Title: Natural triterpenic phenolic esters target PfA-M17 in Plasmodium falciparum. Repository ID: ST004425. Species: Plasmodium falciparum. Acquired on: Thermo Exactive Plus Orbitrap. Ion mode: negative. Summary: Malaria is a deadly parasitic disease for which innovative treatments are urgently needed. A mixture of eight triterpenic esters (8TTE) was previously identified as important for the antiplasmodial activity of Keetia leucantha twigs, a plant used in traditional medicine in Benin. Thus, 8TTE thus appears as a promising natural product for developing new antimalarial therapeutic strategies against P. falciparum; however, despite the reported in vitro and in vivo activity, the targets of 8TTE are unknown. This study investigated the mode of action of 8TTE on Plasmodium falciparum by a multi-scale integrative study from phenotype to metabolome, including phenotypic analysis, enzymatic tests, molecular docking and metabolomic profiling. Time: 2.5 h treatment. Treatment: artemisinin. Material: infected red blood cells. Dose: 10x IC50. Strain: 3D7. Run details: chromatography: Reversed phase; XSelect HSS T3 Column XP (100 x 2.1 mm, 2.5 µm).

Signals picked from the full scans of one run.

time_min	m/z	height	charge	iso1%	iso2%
15.46	238.072	1.2e6	1	14	-
15.46	113.097	1.2e6	1	7	-
15.46	386.255	6.3e5	1	21	-
15.46	355.260	6.2e5	-	-	-
15.46	384.239	5.0e5	1	23	-
15.46	390.250	5.0e5	1	21	-
15.47	346.607	6.1e5	2	28	-
15.48	286.166	2.6e6	1	15	-
15.49	226.145	4.8e6	1	14	-
15.49	247.119	9.4e5	1	12	-
15.50	242.140	4.0e6	1	13	-
15.50	156.946	2.4e6	-	-	-
15.50	334.224	1.2e6	1	19	-
15.51	141.017	1.7e6	1	4	-
15.51	292.177	1.0e6	1	18	-
15.51	357.276	5.3e5	-	-	-
15.52	411.396	7.7e5	1	25	-
15.53	501.336	1.6e6	1	27	5
15.53	430.121	6.4e5	1	15	-
15.54	533.417	2.1e6	1	29	5
15.54	406.281	1.5e6	1	24	3
15.54	428.132	9.8e5	2	44	-
15.54	350.219	8.1e5	1	17	-
15.55	416.266	8.3e5	1	24	6
15.57	402.250	8.9e5	-	-	-
15.57	533.078	5.1e5	2	34	-
15.58	300.254	2.3e6	1	18	-
15.58	392.266	1.1e6	1	21	-
15.58	461.360	7.3e5	-	-	-
15.60	258.135	6.7e5	1	16	-
15.61	254.067	1.5e6	1	13	-
15.61	509.747	5.2e5	2	62	-
15.62	316.213	5.9e5	1	18	-
15.66	545.418	7.9e5	1	28	-
15.66	318.192	4.9e5	1	18	-
15.67	298.239	4.3e6	1	19	2
15.71	288.145	1.2e6	1	16	-
15.73	289.166	2.1e6	1	15	-
15.75	533.418	1.7e6	1	32	-
15.80	420.261	1.4e6	1	22	3
15.82	433.292	1.6e6	1	23	3
15.82	371.060	5.0e5	1	20	-
15.84	256.228	3.4e6	1	16	-
15.84	318.246	4.9e5	1	17	-
15.85	343.260	2.4e6	1	19	2
15.85	401.339	1.4e6	1	25	-
15.86	272.223	1.9e6	1	16	-
15.86	761.358	8.4e5	1	35	8
15.89	332.208	5.5e5	-	-	-
15.90	351.266	9.4e5	1	24	-
15.90	448.292	4.8e5	1	22	-
15.91	535.085	1.5e6	2	41	-
15.96	404.266	1.9e6	1	21	-
15.97	449.287	1.0e6	1	23	-
15.98	399.323	1.1e6	1	23	-
15.98	264.245	7.2e5	1	17	-
16.01	272.187	6.6e5	1	16	-
16.04	286.166	1.6e6	1	15	-
16.05	356.208	1.2e6	1	20	-
16.06	261.134	4.4e6	1	13	1
16.06	270.208	3.7e6	1	17	1
16.06	260.187	1.2e6	-	-	-
16.07	300.218	1.3e6	1	17	-
16.08	268.228	1.4e6	1	17	-
16.08	254.213	1.4e6	1	17	-
16.08	304.177	6.3e5	1	15	-
16.10	403.556	1.7e6	2	27	-
16.11	808.119	1.7e6	1	28	6
16.11	486.691	5.9e5	2	43	-
16.14	314.198	1.9e6	1	17	-
16.14	388.271	1.6e6	1	23	2
16.14	374.255	1.4e6	1	21	-
16.14	474.307	6.9e5	1	24	-
16.17	327.199	8.9e5	1	20	-
16.17	415.318	5.0e5	-	-	-
16.18	515.407	9.5e5	1	32	-
16.18	386.255	7.2e5	1	22	-
16.18	445.700	5.8e5	2	47	-
16.18	372.239	5.8e5	1	22	-
16.19	517.422	2.2e6	1	31	5
16.19	389.302	7.2e5	1	21	-
16.25	273.182	1.2e6	1	14	-
16.25	358.316	9.8e5	1	9	-
16.25	333.203	6.3e5	1	16	-
16.25	383.292	6.2e5	1	23	-
16.26	256.228	1.4e6	1	17	-
16.26	432.260	1.0e6	1	23	-
16.28	357.313	4.5e6	-	-	-
16.28	272.151	7.7e5	1	16	-
16.29	393.289	9.9e5	1	21	28
16.29	308.127	5.9e5	1	15	34
16.34	258.171	4.0e6	1	14	-
16.35	459.345	1.2e6	-	-	-
16.35	332.164	4.8e5	1	17	29
16.36	296.187	1.0e6	1	18	-
16.36	335.211	8.3e5	1	17	35
16.37	473.324	7.1e5	1	29	-
16.38	268.228	3.6e6	1	17	1
16.38	290.197	7.6e5	1	17	-
16.38	290.161	5.4e5	1	13	-
